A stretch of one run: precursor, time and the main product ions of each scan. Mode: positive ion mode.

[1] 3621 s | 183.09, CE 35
strong (>30%): 146.92 164.90
medium (5-30%): 128.97

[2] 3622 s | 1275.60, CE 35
strong (>30%): 745.58 1001.21 1136.21
medium (5-30%): 462.54 819.56

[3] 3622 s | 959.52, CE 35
strong (>30%): 853.79 899.59 900.57
medium (5-30%): 485.34 503.39 539.66 629.65 671.71 720.43 722.15 767.74 797.50 798.89 832.12 901.98 914.39
weak (<5%): 371.05 737.41

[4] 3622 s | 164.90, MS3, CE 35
strong (>30%): 146.84
medium (5-30%): 129.02
weak (<5%): 110.91

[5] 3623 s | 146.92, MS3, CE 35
strong (>30%): 68.85 129.10

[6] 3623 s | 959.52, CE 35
strong (>30%): 485.13 899.53 923.64
medium (5-30%): 329.30 504.38 615.11 699.39 711.65 777.40 839.68 900.69 905.20
weak (<5%): 797.73

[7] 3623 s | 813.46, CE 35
strong (>30%): 439.37 440.38 457.14 458.40 598.33 615.35 616.13 633.34
medium (5-30%): 361.60 421.04 422.39 474.76 579.37 597.38 614.45 616.77 651.70 742.14

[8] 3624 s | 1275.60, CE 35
strong (>30%): 590.46 1185.61 1194.30 1260.65 1262.89
medium (5-30%): 406.27 724.47 1218.52

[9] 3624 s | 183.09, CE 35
strong (>30%): 146.85 165.02
medium (5-30%): 128.84

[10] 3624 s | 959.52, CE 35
strong (>30%): 425.46 798.10 839.39 861.62 900.21 900.86 923.76
medium (5-30%): 312.36 504.17 683.98 687.19 695.55 711.25 738.93 785.15 873.12 901.59 911.36

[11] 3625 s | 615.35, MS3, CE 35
strong (>30%): 263.23 421.21 439.33 579.52 597.49
medium (5-30%): 223.14 243.04 293.39 351.38 365.31 379.29 391.77 419.59 487.69 549.30
weak (<5%): 259.28 323.38 457.47

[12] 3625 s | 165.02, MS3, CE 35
strong (>30%): 128.92 147.02
medium (5-30%): 146.29
weak (<5%): 68.92 111.01

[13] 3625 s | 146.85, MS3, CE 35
strong (>30%): 68.78 128.80
medium (5-30%): 80.95 86.93 93.87 102.39 110.99 119.31

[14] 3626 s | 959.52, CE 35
strong (>30%): 899.67
medium (5-30%): 371.25 425.26 489.11 492.45 630.50 684.58 779.69 798.03 809.27 900.40 941.62
weak (<5%): 275.96 509.23 800.29 840.28

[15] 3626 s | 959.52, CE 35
strong (>30%): 788.16 798.79 899.57 900.69 901.42
medium (5-30%): 323.08 425.95 442.35 458.19 550.43 552.80 672.51 793.09 799.64 848.11 874.48 942.11 944.94

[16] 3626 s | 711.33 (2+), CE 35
strong (>30%): 287.53 582.46 607.18 612.49 799.22 1118.73
medium (5-30%): 221.99 245.16 348.80 452.87 458.17 489.43 564.32 579.02 872.19 920.90 1080.53 1112.33

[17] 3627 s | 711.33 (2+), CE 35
strong (>30%): 380.60 599.53 686.41 693.49 764.66 829.96 835.72 896.81 901.62
medium (5-30%): 339.35 551.52 588.31 610.17 645.48 670.86 1022.86 1274.67 1313.11

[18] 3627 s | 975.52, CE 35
strong (>30%): 329.90 615.47 817.27
medium (5-30%): 304.27 350.96 595.62

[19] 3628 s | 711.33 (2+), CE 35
strong (>30%): 563.40 568.96 674.35 693.05 996.82 1123.64
medium (5-30%): 246.65 367.17 383.29 438.22 544.54 579.26 592.70 597.61 637.42 653.80 699.27 925.51

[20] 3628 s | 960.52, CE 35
strong (>30%): 797.83 900.67 929.71 935.58 944.32
medium (5-30%): 485.33 486.50 504.43 653.66 662.98 798.57 840.55 873.59 901.47
weak (<5%): 580.49 718.58 910.31

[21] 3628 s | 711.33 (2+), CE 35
strong (>30%): 633.43 668.69 669.62 675.67 688.09 693.44 778.07 784.60 866.91
medium (5-30%): 269.20 421.65 453.59 559.03 596.91 663.42 667.56 689.36 1257.13

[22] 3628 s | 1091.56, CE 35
strong (>30%): 395.36 565.76
medium (5-30%): 364.06

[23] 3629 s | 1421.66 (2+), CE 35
strong (>30%): 1899.74 1945.27 1960.62 1978.28 1991.58 1999.17
medium (5-30%): 1909.18 1921.42 1930.33 1931.74 1941.03 1956.08 1962.42 1969.93 1971.78 1980.31 1986.57 1997.18

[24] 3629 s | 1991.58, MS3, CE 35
strong (>30%): 1987.13
medium (5-30%): 1865.54 1904.69 1910.82 1914.72 1929.48 1949.81 1962.36 1964.08 1967.16 1973.02 1974.79 1976.83
weak (<5%): 1894.44 1918.32 1924.01 1953.69 1984.70

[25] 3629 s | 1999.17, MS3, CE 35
strong (>30%): 1936.81 1948.62 1967.45 1969.29 1984.78 1991.16 1998.94
medium (5-30%): 1873.10 1878.32 1905.82 1947.34 1968.54 1973.71 1975.10 1980.66 1987.56 1993.36 1997.00

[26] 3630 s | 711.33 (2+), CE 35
strong (>30%): 630.45 813.02 872.92
medium (5-30%): 427.23 477.70 551.89 620.55 659.03 673.47 692.67 693.37 869.17 873.81 879.76 898.13 942.70 1025.51 1260.21

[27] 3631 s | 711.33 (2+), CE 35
strong (>30%): 393.63 443.17 553.14 557.10 586.46 589.00 599.79 613.39 657.24 659.83 667.23 677.52 778.10 816.06 855.04 857.29 866.74 1101.32

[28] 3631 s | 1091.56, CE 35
strong (>30%): 771.04 887.05 971.40
medium (5-30%): 861.37

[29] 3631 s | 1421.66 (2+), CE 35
strong (>30%): 1907.08 1923.97 1948.16 1954.56 1965.37 1970.63 1972.87 1980.23
medium (5-30%): 1899.77 1917.03 1927.57 1973.96 1982.47 1983.40 1986.35 1991.62 1993.88 1998.37

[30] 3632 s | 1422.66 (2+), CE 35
strong (>30%): 1931.34 1975.09 1976.98 1994.43
medium (5-30%): 1913.39 1939.85 1943.88 1950.96 1959.00 1960.36 1964.61 1967.20 1971.15 1989.85 1990.58 1992.49 1995.26 1999.25

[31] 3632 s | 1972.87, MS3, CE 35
strong (>30%): 1892.51 1934.14 1940.25 1949.53 1959.61
medium (5-30%): 1887.28 1912.57 1914.16 1916.81 1929.56 1932.57 1945.86 1952.56 1958.80 1961.66 1965.78 1967.28 1969.60

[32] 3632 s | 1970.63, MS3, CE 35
strong (>30%): 1916.13 1929.29 1942.70 1948.71 1961.99 1962.88
medium (5-30%): 1839.94 1862.98 1871.25 1896.42 1905.35 1919.59 1923.28 1952.23 1958.79 1960.49 1965.76 1969.05

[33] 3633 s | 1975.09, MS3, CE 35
strong (>30%): 1970.89
medium (5-30%): 1896.36 1951.14 1967.51
weak (<5%): 1879.11 1890.41 1911.65 1940.15 1946.57 1947.83 1971.69

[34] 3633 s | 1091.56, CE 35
strong (>30%): 883.53 967.03 1056.15
medium (5-30%): 795.80 901.93

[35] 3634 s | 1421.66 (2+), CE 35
strong (>30%): 1869.71 1939.05 1943.29 1951.50 1988.24
medium (5-30%): 1871.53 1903.91 1932.36 1937.88 1940.64 1954.08 1960.84 1967.40 1973.19 1992.62 1994.75 1996.18 1997.57

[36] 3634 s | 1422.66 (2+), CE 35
strong (>30%): 1970.69 1990.87 1992.91
medium (5-30%): 1852.93 1862.60 1873.48 1893.12 1900.93 1901.69 1919.08 1932.17 1942.71 1953.18 1967.11 1983.93 1986.54 1987.62 1996.50

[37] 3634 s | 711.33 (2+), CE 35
strong (>30%): 492.41 530.22 552.43 558.89 672.47 680.83 693.50 735.65 794.98 867.02 906.37
medium (5-30%): 414.44 547.17 637.00 641.06 666.55 674.22 1408.08

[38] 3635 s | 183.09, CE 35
strong (>30%): 146.97 164.91
medium (5-30%): 128.93
weak (<5%): 146.34

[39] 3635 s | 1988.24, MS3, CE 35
strong (>30%): 1928.75 1972.65
medium (5-30%): 1818.51 1871.84 1899.39 1931.89 1946.33 1953.41 1956.00 1965.33 1969.10 1971.58
weak (<5%): 1864.92 1938.38 1950.71 1957.66 1967.64 1983.83

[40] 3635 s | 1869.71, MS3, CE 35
strong (>30%): 1750.87 1762.41 1770.24 1780.42 1783.10 1789.79 1826.62 1841.30 1856.20 1860.68 1861.83 1867.47 1869.70
medium (5-30%): 1562.24 1821.20 1832.29 1855.29 1864.47

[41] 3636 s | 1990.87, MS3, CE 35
strong (>30%): 1943.89 1945.27 1956.32 1969.99 1975.33 1984.63
medium (5-30%): 1929.42 1948.41 1953.17 1955.08 1958.05 1965.29 1967.83 1971.20 1977.21 1981.92 1982.80 1991.12

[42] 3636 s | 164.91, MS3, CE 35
strong (>30%): 128.93 147.00
medium (5-30%): 146.33

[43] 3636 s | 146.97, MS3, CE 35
strong (>30%): 68.78 128.97
medium (5-30%): 82.89 110.98
weak (<5%): 103.06

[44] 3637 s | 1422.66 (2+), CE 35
strong (>30%): 1933.04 1937.55 1963.32 1988.34 1994.34
medium (5-30%): 1799.61 1869.74 1898.11 1935.50 1965.30 1967.06 1969.26 1972.80 1975.78 1981.30 1983.78 1990.53 1996.65

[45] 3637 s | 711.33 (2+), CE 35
strong (>30%): 532.03 569.71 592.04 663.58 675.65 693.79 697.91 778.38 830.22 880.96 968.09 1016.81
medium (5-30%): 404.91 634.88 694.54 976.37 1003.69 1011.32

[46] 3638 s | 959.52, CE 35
strong (>30%): 399.47 739.85 760.95 820.19 841.57 881.52
medium (5-30%): 440.39 462.14 585.36 901.93

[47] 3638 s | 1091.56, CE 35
strong (>30%): 703.59 852.53 861.75 876.21 934.19 1064.81
medium (5-30%): 699.48

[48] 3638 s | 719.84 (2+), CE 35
strong (>30%): 445.61 526.10 744.46 884.12
medium (5-30%): 343.38 385.19 402.27 682.38 694.27 701.98 737.38 949.51

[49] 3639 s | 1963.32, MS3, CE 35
strong (>30%): 1904.80 1945.74 1954.36 1956.95 1958.45
medium (5-30%): 1709.77 1785.30 1794.37 1876.41 1897.04 1911.99 1925.99 1935.53 1943.15 1947.17 1949.38 1956.24 1959.07

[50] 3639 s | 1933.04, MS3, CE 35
strong (>30%): 1851.17 1858.08 1900.50 1914.82
medium (5-30%): 1732.74 1811.91 1828.97 1830.77 1861.30 1865.65 1866.49 1890.19 1896.12 1897.03 1905.22 1916.22 1930.89 1932.79

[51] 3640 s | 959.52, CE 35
strong (>30%): 487.42 546.06 696.91 729.35 901.31
medium (5-30%): 400.40 440.56 561.48 576.47 730.55 750.36 799.06 830.27 885.07 898.58 905.29 917.68

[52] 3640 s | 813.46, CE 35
strong (>30%): 439.32 457.26 615.40
medium (5-30%): 421.29 579.27 597.11 597.74 633.17 778.00 789.95 795.40
weak (<5%): 351.16 399.41 403.42 409.56 771.58 780.83 804.44

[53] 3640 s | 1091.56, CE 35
strong (>30%): 1077.72
medium (5-30%): 766.77 936.43 1053.50

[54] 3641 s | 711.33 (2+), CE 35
strong (>30%): 588.47 604.01 694.03 703.01 817.64
medium (5-30%): 338.41 449.38 537.71 609.51 631.69 652.73 675.29 676.50 694.93 699.43 836.71 875.19 900.10

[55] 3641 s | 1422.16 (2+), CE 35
strong (>30%): 1892.41 1974.87 1987.61 1989.14 1992.53
medium (5-30%): 1876.59 1922.02 1947.28 1961.54 1964.75 1967.55 1979.08 1982.92 1984.95 1986.03 1994.65 1996.00 1997.36

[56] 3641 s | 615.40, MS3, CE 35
strong (>30%): 439.44 579.63 597.25
medium (5-30%): 267.33 289.16 292.83 299.15 307.20 351.19 421.28 437.41

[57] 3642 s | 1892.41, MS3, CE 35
strong (>30%): 1864.41 1870.97
medium (5-30%): 1003.07 1766.75 1776.38 1798.19 1804.39 1842.46 1846.57 1850.01 1852.46 1858.38 1869.42 1876.13 1881.33 1885.45 1887.12 1892.37

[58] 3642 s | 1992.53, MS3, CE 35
strong (>30%): 1936.85 1973.13 1981.86
medium (5-30%): 1831.84 1921.04 1955.12 1958.04 1967.61 1968.78 1974.46 1979.96 1987.25 1989.13 1989.97
weak (<5%): 1914.69 1958.89 1976.64 1992.27

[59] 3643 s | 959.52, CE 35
strong (>30%): 770.57 850.71 901.50 935.91
medium (5-30%): 485.38 487.33 565.56 569.18 617.17 718.34 861.66 900.57 917.37
weak (<5%): 473.59 490.04

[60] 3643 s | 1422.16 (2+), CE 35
strong (>30%): 1862.84 1913.41 1954.55 1965.91 1974.41 1996.45
medium (5-30%): 1090.21 1422.22 1917.98 1937.63 1948.42 1952.18 1953.47 1965.14 1968.62 1989.30 1991.04 1995.35

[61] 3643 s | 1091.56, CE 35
strong (>30%): 782.65 783.45 898.45

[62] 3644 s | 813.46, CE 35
strong (>30%): 439.33 457.32 615.46
medium (5-30%): 421.31 579.36 597.42 614.84 633.01
weak (<5%): 245.50 329.12 351.20 363.04 393.17 399.62 759.38 795.46

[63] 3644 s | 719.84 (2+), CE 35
strong (>30%): 532.24 586.19 682.17 870.95 998.94
medium (5-30%): 588.68 676.53

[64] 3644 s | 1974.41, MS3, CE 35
strong (>30%): 1889.17 1925.87 1930.10 1938.29 1941.51 1947.64 1951.59 1956.42 1974.51
medium (5-30%): 1707.62 1880.42 1907.15 1914.33 1939.16 1949.06 1957.23 1961.92 1963.45

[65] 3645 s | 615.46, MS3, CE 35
strong (>30%): 435.54 439.31 521.48 553.48 579.57 597.35
medium (5-30%): 187.39 201.22 213.27 317.21 325.27 350.96 365.19 403.59 405.53 505.70 543.44 587.31

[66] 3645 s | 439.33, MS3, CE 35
strong (>30%): 289.27 421.27
medium (5-30%): 166.88 191.10 199.14 201.03 203.14 255.23 259.12 271.38 290.09 310.98 381.31 403.13

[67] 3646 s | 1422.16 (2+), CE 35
strong (>30%): 1941.17 1958.46 1964.76 1967.14 1970.89 1977.58 1982.64 1984.23 1990.35 1992.78
medium (5-30%): 1889.25 1907.45 1913.44 1944.63 1950.87 1952.52 1963.54 1968.81

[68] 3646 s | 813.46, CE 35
strong (>30%): 439.35 457.34 615.40
medium (5-30%): 421.38 475.15 579.41 597.36 633.25 794.95
weak (<5%): 311.71 347.03 367.24 373.38 379.24 381.23 399.47 403.30 409.14

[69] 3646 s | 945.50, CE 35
strong (>30%): 923.94
medium (5-30%): 288.59 398.39 838.67 847.01

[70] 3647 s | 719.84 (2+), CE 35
strong (>30%): 480.70 483.34 557.02 588.65 644.54 647.31 686.61 694.41 701.78 707.07 767.94 773.52 894.48
medium (5-30%): 297.10 570.29 630.39 702.62 1150.15

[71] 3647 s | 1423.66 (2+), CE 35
strong (>30%): 1961.74
medium (5-30%): 1910.70 1935.22 1964.08 1965.99 1980.68 1983.70 1987.19 1988.78 1989.86 1996.03
weak (<5%): 1888.22 1975.55 1976.97 1982.92 1990.84 1993.03 1997.64

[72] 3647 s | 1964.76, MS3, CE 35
strong (>30%): 1778.38 1887.52 1944.25
medium (5-30%): 1825.77 1832.56 1835.63 1838.20 1856.18 1879.04 1891.82 1903.23 1914.52 1920.90 1940.17 1943.42 1945.82 1956.41 1964.61

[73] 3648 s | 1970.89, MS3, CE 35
strong (>30%): 1817.93 1881.12 1915.35 1918.41 1931.66 1934.98 1947.20
medium (5-30%): 1869.01 1878.98 1901.15 1905.95 1909.31 1936.85 1952.94 1954.19 1959.45 1965.91 1968.36

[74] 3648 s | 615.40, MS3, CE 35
strong (>30%): 351.22 439.33 579.38 585.29 597.56
medium (5-30%): 231.41 245.11 271.15 423.60 561.55 569.56

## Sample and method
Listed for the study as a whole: food metagenome, blank sample
Instrument: LTQ-FT (Thermo Fisher Scientific)
Sample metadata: organism: food metagenome; food: Pork hum
Data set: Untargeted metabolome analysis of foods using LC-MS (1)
